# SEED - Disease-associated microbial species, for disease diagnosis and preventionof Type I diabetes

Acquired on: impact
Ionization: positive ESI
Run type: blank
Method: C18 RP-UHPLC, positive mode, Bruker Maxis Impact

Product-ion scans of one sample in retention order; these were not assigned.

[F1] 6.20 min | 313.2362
strong (>30%): 105.0339 149.0591 313.2346
medium (5-30%): 176.9402
weak (<5%): 232.9288 250.9482

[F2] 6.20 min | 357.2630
strong (>30%): 357.2621
medium (5-30%): 355.2830

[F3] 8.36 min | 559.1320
strong (>30%): 559.1307
medium (5-30%): 222.9050 226.9509 240.9194 308.9050
weak (<5%): 348.8947 498.8040

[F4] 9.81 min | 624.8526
strong (>30%): 622.0289
medium (5-30%): 540.0045 623.0333
weak (<5%): 226.9509 477.9928 558.0179

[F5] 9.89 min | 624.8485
strong (>30%): 622.0286
medium (5-30%): 226.9524 540.0077 623.0319
weak (<5%): 216.9234 477.9875 558.0178

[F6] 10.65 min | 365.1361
strong (>30%): 90.9763 158.9643 226.9523 365.1378
medium (5-30%): 105.0326

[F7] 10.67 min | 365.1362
strong (>30%): 90.9759 158.9648 226.9522 365.1357
weak (<5%): 184.8927

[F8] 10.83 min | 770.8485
strong (>30%): 226.9520
medium (5-30%): 158.9642 294.9371 362.9270 430.9143
weak (<5%): 90.9758 227.9588

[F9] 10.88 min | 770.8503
strong (>30%): 226.9520
medium (5-30%): 90.9771 158.9653 294.9382 362.9265 430.9152
weak (<5%): 227.9516 265.9615

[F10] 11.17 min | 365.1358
strong (>30%): 90.9761 158.9644 226.9515 365.1363

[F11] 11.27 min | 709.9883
strong (>30%): 158.9642 226.9515 695.4844 709.9857
medium (5-30%): 90.9784 129.9844 216.9265 218.9228 243.9425 265.9633 304.9805 365.1339 366.1420 694.9745 695.2304 695.7291 707.4879 708.4862

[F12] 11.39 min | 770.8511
strong (>30%): 226.9515
medium (5-30%): 158.9646 294.9393 362.9271 430.9127
weak (<5%): 90.9763

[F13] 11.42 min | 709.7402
strong (>30%): 226.9517 709.7408
medium (5-30%): 90.9768 129.9872 158.9646 216.9233 243.9390 256.9698 265.9627 337.1083 365.1377 687.1373 694.9787 695.2366 695.4824 695.7302 707.4800

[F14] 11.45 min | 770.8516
strong (>30%): 226.9520
medium (5-30%): 90.9769 158.9645 294.9388 362.9254 430.9153
weak (<5%): 265.9629

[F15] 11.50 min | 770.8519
strong (>30%): 226.9510
medium (5-30%): 158.9643 294.9373 362.9265 430.9163
weak (<5%): 90.9762 227.9561 265.9626

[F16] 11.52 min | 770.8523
strong (>30%): 226.9518
medium (5-30%): 158.9635 294.9404 362.9276 430.9143
weak (<5%): 90.9768 227.9567

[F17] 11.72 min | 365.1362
strong (>30%): 90.9767 158.9638 365.1376
medium (5-30%): 226.9520
weak (<5%): 243.0985

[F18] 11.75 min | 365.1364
strong (>30%): 90.9763 158.9644 226.9518 365.1365
weak (<5%): 243.0997

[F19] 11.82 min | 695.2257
strong (>30%): 216.9228 226.9520 695.2293
medium (5-30%): 90.9772 158.9643 218.9188 294.9426 352.8957 362.9280
weak (<5%): 80.9474 120.9860 226.9202 243.9403 284.9936 420.8924

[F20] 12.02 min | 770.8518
strong (>30%): 226.9521
medium (5-30%): 90.9762 158.9646 362.9266 430.9124
weak (<5%): 227.9554 294.9370 498.9027

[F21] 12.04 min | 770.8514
strong (>30%): 226.9515
medium (5-30%): 158.9645 294.9392 362.9262 430.9135
weak (<5%): 90.9766 227.9551 265.9613

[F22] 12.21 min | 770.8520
strong (>30%): 226.9518
medium (5-30%): 90.9775 158.9642 288.9214 294.9391 362.9265 430.9112
weak (<5%): 227.9528

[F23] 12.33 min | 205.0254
strong (>30%): 84.9598 98.9863
medium (5-30%): 102.9690 116.9957 120.9810 135.0074 144.9915 153.0175 163.0017 181.0129
weak (<5%): 95.0483 105.0347 156.9747 174.9859 184.9688

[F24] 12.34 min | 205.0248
strong (>30%): 84.9591 98.9859
medium (5-30%): 102.9699 116.9972 135.0074 144.9919 153.0187 163.0033 174.9829 181.0112
weak (<5%): 105.0343 120.9789 135.9789 138.9913 184.9703
